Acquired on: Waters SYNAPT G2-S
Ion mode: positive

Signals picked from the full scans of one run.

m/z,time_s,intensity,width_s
621.389,1221,4.3e2,20
417.108,1221,4.3e2,6
488.502,1222,6.8e2,24
335.336,1222,5.3e2,12
837.226,1223,6.6e2,32
424.160,1223,4.4e2,39
408.356,1223,4.3e2,23
591.378,1223,4.2e2,30
421.232,1224,4.1e2,13
227.107,1225,5.5e2,25
365.151,1225,5.1e2,59
303.083,1225,4.5e2,36
301.067,1225,4.4e2,15
361.135,1225,4.4e2,17
706.123,1227,8.1e2,35
209.170,1228,4.4e2,26
763.199,1229,6.0e2,15
387.092,1229,4.6e2,16
373.070,1230,4.8e2,11
357.092,1230,4.6e2,7
310.196,1230,4.1e2,43
240.060,1230,4.0e2,13
792.657,1231,4.5e2,11
407.184,1232,5.2e2,10
286.068,1232,4.0e2,54
306.047,1233,5.1e2,12
472.444,1233,4.2e2,31
400.134,1234,4.5e2,5
332.057,1235,6.7e2,120
570.450,1235,4.5e2,21
373.179,1235,4.4e2,34
316.082,1237,4.4e2,25
259.058,1238,4.7e2,53
360.122,1238,4.3e2,25
353.125,1238,4.0e2,25
418.240,1238,3.9e2,12
415.147,1240,7.1e2,61
422.190,1240,4.3e2,16
282.048,1240,4.1e2,31
376.352,1241,5.1e2,79
209.151,1242,6.4e2,82
679.429,1242,4.7e2,16
324.145,1242,4.4e2,25
782.141,1242,4.0e2,23
780.140,1244,1.1e3,14
357.063,1244,4.6e2,30
417.104,1244,4.2e2,27
224.089,1245,5.5e2,6
275.044,1245,4.1e2,12
346.127,1246,1.0e3,42
275.091,1246,7.3e2,15
570.587,1246,6.5e2,28
376.092,1246,5.6e2,9
453.203,1246,5.4e2,32
304.080,1246,5.2e2,69
407.179,1247,4.6e2,6
354.279,1247,4.4e2,9
253.224,1247,4.0e2,30
232.094,1248,6.8e2,6
547.351,1248,5.6e2,12
351.150,1248,4.9e2,53
472.444,1249,5.9e2,5
363.305,1249,5.6e2,36
422.188,1249,4.6e2,30
224.087,1251,5.3e2,8
782.139,1251,4.7e2,28
364.138,1251,4.4e2,47
416.108,1251,4.0e2,73
500.476,1252,4.8e2,34
421.229,1252,4.5e2,20
272.091,1252,4.3e2,37
373.066,1254,6.7e2,16
329.099,1254,5.0e2,22
360.082,1255,1.0e3,58
489.311,1255,5.4e2,25
348.087,1255,4.7e2,7
415.077,1255,4.3e2,22
445.285,1256,5.0e2,62
289.086,1256,4.2e2,27
207.029,1256,4.1e2,35
644.485,1256,4.0e2,59
333.056,1257,6.3e2,17
539.156,1257,4.4e2,15
389.108,1257,4.0e2,35
345.091,1258,4.7e2,47
621.387,1258,4.5e2,97
471.113,1258,4.4e2,94
280.114,1260,5.7e2,130
313.154,1260,5.4e2,48
762.198,1261,9.1e2,8
240.229,1261,5.6e2,46
430.153,1261,4.8e2,6
387.124,1261,4.7e2,41
316.082,1263,4.5e2,10
338.159,1265,5.8e2,20
782.133,1266,5.5e2,26
217.101,1267,5.0e2,55
544.164,1267,4.8e2,82
418.237,1268,7.3e2,38
415.147,1269,6.3e2,24
664.447,1269,4.0e2,23
305.060,1271,5.4e2,11
378.190,1271,5.2e2,29
473.131,1272,1.1e3,18
365.108,1272,4.6e2,18
332.302,1273,4.2e2,11
459.081,1273,4.1e2,28
348.082,1274,5.5e2,39
803.234,1274,4.4e2,70
702.526,1274,4.1e2,45
417.160,1277,4.5e2,47
430.083,1277,4.0e2,51
162.089,1279,4.7e2,65
577.362,1280,5.1e2,26
230.137,1280,4.6e2,45
261.076,1280,4.6e2,15
503.326,1281,4.0e2,20
324.180,1283,5.1e2,37
166.084,1283,4.0e2,48
353.123,1284,4.2e2,7
460.472,1285,8.3e2,73
352.210,1285,6.4e2,22
547.352,1285,5.7e2,18
168.045,1285,5.6e2,4
394.435,1286,4.3e2,33
373.180,1287,4.1e2,47
132.101,1288,5.6e2,12
702.529,1288,4.5e2,10
361.064,1289,5.2e2,10
725.224,1289,4.8e2,9
408.356,1289,4.4e2,14
365.150,1292,5.1e2,83
492.179,1292,4.6e2,19
335.337,1293,7.5e2,6
333.055,1293,5.3e2,18
365.104,1293,5.2e2,44
377.093,1293,5.0e2,30
539.156,1293,4.8e2,5
224.088,1294,5.8e2,24
637.295,1294,4.6e2,67
689.184,1294,4.1e2,10
208.094,1295,6.1e2,11
338.159,1295,4.3e2,6
210.049,1295,4.1e2,10
443.107,1295,4.1e2,6
212.234,1296,4.7e2,26
422.189,1296,4.3e2,60
329.100,1297,4.6e2,28
332.109,1297,4.0e2,65
417.166,1297,4.0e2,11
389.392,1298,6.8e2,44
405.100,1298,4.8e2,6
459.081,1298,4.3e2,9
111.090,1299,6.1e2,32
689.193,1299,5.3e2,16
526.422,1300,5.0e2,51
185.060,1301,6.4e2,19
372.087,1301,5.3e2,9
307.056,1301,4.1e2,47
361.064,1302,5.3e2,12
503.328,1302,4.9e2,8
240.230,1302,4.2e2,19
782.138,1303,7.4e2,10
387.124,1303,6.1e2,16
530.520,1305,7.6e2,32
348.321,1305,4.7e2,48
236.087,1305,4.1e2,71
416.030,1306,4.5e2,18
229.047,1306,4.4e2,62
181.167,1306,4.2e2,21
351.148,1308,4.1e2,12
710.195,1309,4.2e2,15
430.155,1310,6.1e2,14
500.474,1310,4.8e2,32
227.106,1310,4.3e2,5
259.058,1310,4.2e2,22
266.997,1311,5.5e2,38
332.304,1312,5.0e2,15
571.592,1312,4.5e2,71
324.144,1312,4.0e2,27
361.066,1313,5.6e2,7
570.448,1314,6.0e2,10
387.121,1314,4.7e2,7
780.144,1315,6.4e2,15
689.188,1316,5.9e2,12
217.100,1317,4.5e2,8
338.158,1317,4.2e2,38
802.232,1318,8.0e2,12
387.091,1318,4.9e2,17
389.088,1318,4.2e2,16
312.358,1319,3.9e2,84
378.188,1320,4.1e2,91
763.216,1320,4.0e2,14
169.964,1322,4.2e2,18
204.099,1322,4.0e2,24
217.101,1324,6.3e2,41
282.047,1324,4.8e2,14
373.063,1325,5.2e2,32
764.204,1325,4.2e2,17
531.526,1326,4.3e2,17
417.106,1326,4.2e2,21
435.173,1326,4.2e2,9
457.154,1327,5.6e2,9
707.124,1327,5.3e2,8
416.107,1327,4.7e2,16
277.100,1327,4.1e2,29
209.151,1328,6.6e2,24
399.243,1328,4.9e2,43
542.558,1328,4.3e2,39
417.118,1328,4.1e2,6
429.234,1328,4.0e2,22
330.093,1329,8.9e2,53
261.074,1329,7.0e2,20
437.198,1330,4.7e2,26
414.162,1330,4.5e2,28
389.108,1330,4.0e2,17
429.083,1331,6.3e2,29
424.196,1331,5.7e2,12
419.116,1331,4.3e2,23
351.151,1331,4.1e2,9
453.202,1331,4.0e2,75
316.082,1332,4.3e2,42
155.069,1333,6.4e2,22
837.231,1333,5.4e2,10
377.090,1333,5.1e2,4
408.357,1333,4.9e2,11
472.444,1334,5.8e2,30
570.588,1335,7.9e2,60
492.178,1335,4.0e2,25
688.179,1336,6.5e2,7
345.093,1336,4.9e2,18
708.119,1336,4.5e2,35
763.206,1337,7.8e2,15
459.082,1337,6.5e2,7
402.216,1337,5.7e2,8
474.129,1337,4.2e2,38
430.085,1340,4.1e2,17
440.169,1341,5.2e2,26
389.393,1342,6.9e2,9
706.116,1342,4.7e2,6
276.103,1342,4.0e2,9
160.899,1343,6.1e2,26
233.045,1343,4.4e2,15
335.334,1343,4.3e2,6
552.627,1343,4.0e2,33
321.126,1344,4.5e2,10
393.244,1345,6.9e2,10
457.155,1345,4.9e2,7
297.139,1345,4.6e2,8
435.173,1345,4.1e2,12
621.386,1345,4.0e2,27
421.231,1346,4.0e2,18
313.155,1348,5.2e2,36
802.240,1348,5.0e2,12
407.182,1349,6.2e2,11
782.135,1349,4.3e2,11
377.093,1351,5.3e2,17
453.201,1351,5.0e2,10
348.085,1353,4.7e2,11
332.183,1354,5.8e2,32
533.336,1356,4.9e2,25
277.100,1356,4.1e2,43
144.100,1358,5.2e2,15
316.085,1359,4.3e2,23
688.198,1362,9.0e2,23
430.155,1362,4.5e2,29
342.011,1364,4.3e2,29
538.155,1365,8.1e2,55
415.148,1366,5.7e2,18
360.333,1367,5.3e2,17
230.137,1368,5.0e2,20
326.961,1369,4.4e2,99
335.135,1372,4.0e2,30
763.203,1373,7.9e2,12
400.135,1373,5.0e2,9
837.226,1376,6.3e2,20
345.090,1376,5.3e2,5
347.068,1376,4.1e2,17
324.178,1377,4.1e2,17
544.164,1378,5.1e2,6
600.458,1378,4.1e2,104
621.385,1378,4.0e2,18
368.419,1381,4.0e2,69
420.239,1383,6.9e2,10
111.090,1383,6.1e2,8
261.070,1383,4.6e2,6
324.079,1383,4.4e2,6
348.320,1384,4.6e2,38
376.351,1385,6.0e2,15
429.082,1386,4.9e2,25
707.120,1388,6.9e2,10
570.449,1388,4.8e2,22
172.093,1388,4.5e2,21
519.130,1388,4.0e2,11
472.443,1389,4.7e2,58
429.233,1389,4.0e2,32
147.009,1390,5.2e2,8
332.184,1390,4.5e2,9
291.084,1391,4.6e2,11
373.064,1391,4.3e2,43
360.122,1391,4.1e2,10
705.124,1392,8.9e2,8
707.114,1396,5.3e2,16
332.354,1396,4.1e2,13
399.243,1397,5.2e2,30
418.233,1397,4.3e2,6
227.108,1398,4.4e2,66
394.434,1398,4.1e2,55
409.177,1399,4.8e2,70
332.303,1399,4.0e2,29
763.206,1400,5.8e2,30
316.082,1400,4.6e2,28
705.119,1401,8.7e2,31
376.096,1401,6.3e2,16
350.194,1401,4.0e2,26
489.311,1402,4.6e2,40
277.114,1402,4.0e2,28
614.170,1403,6.8e2,33
837.228,1403,6.4e2,9
327.377,1404,5.7e2,6
689.186,1404,5.6e2,13
637.293,1406,4.0e2,13
209.152,1407,4.8e2,8
365.151,1407,4.1e2,44
118.063,1408,4.3e2,55
364.137,1408,4.1e2,27
209.150,1409,4.8e2,16
372.087,1409,4.0e2,18
689.192,1410,5.3e2,6
316.083,1410,5.0e2,5
351.105,1410,4.9e2,14
393.248,1410,4.2e2,7
277.048,1410,4.0e2,6
446.128,1411,7.5e2,33
282.048,1412,4.4e2,47
415.076,1412,4.1e2,38
706.130,1413,6.7e2,6
781.146,1415,5.2e2,11
468.381,1415,4.2e2,104
552.626,1415,4.0e2,14
283.084,1417,8.0e2,42
332.058,1417,5.0e2,12
836.215,1418,8.2e2,16
289.085,1418,4.2e2,13
227.107,1418,4.0e2,25
194.151,1419,8.1e2,63
763.207,1419,7.2e2,45
707.120,1421,6.9e2,28
429.312,1421,4.3e2,59
336.147,1422,8.0e2,27
344.108,1422,6.9e2,14
272.090,1423,4.2e2,22
333.057,1424,4.9e2,16
837.231,1424,4.6e2,21
538.155,1425,8.4e2,29
429.082,1425,5.5e2,37
360.122,1426,5.9e2,17
357.061,1426,4.4e2,34
185.059,1427,4.7e2,22
345.092,1427,4.6e2,31
130.157,1427,4.5e2,26
363.305,1427,4.2e2,12
348.323,1428,4.2e2,8
233.044,1428,3.9e2,52
336.149,1429,6.8e2,15
407.182,1430,6.8e2,45
539.157,1430,4.1e2,22
837.221,1431,6.6e2,64
389.090,1431,4.9e2,10
732.534,1431,4.0e2,22
503.100,1432,6.4e2,95
168.045,1432,5.0e2,36
387.092,1432,4.5e2,21
368.418,1432,4.1e2,35
494.193,1433,5.1e2,59
372.088,1433,4.9e2,44
470.129,1433,4.5e2,44
453.202,1433,4.4e2,24
429.233,1433,4.4e2,28
430.154,1434,5.6e2,46
207.030,1434,4.5e2,27
387.122,1435,6.3e2,26
329.100,1435,4.9e2,39
421.234,1435,4.1e2,25
459.080,1437,4.7e2,83
332.059,1438,6.1e2,23
310.196,1438,4.8e2,14
135.078,1439,4.7e2,90
577.362,1440,6.0e2,30
199.177,1440,4.0e2,13
162.089,1441,4.5e2,9
689.189,1442,4.7e2,32
417.161,1442,4.5e2,23
503.094,1442,4.2e2,9
332.349,1442,4.2e2,8
782.138,1443,5.9e2,41
348.082,1443,4.7e2,41
455.138,1443,4.1e2,10
130.157,1444,5.2e2,13
472.444,1444,4.6e2,16
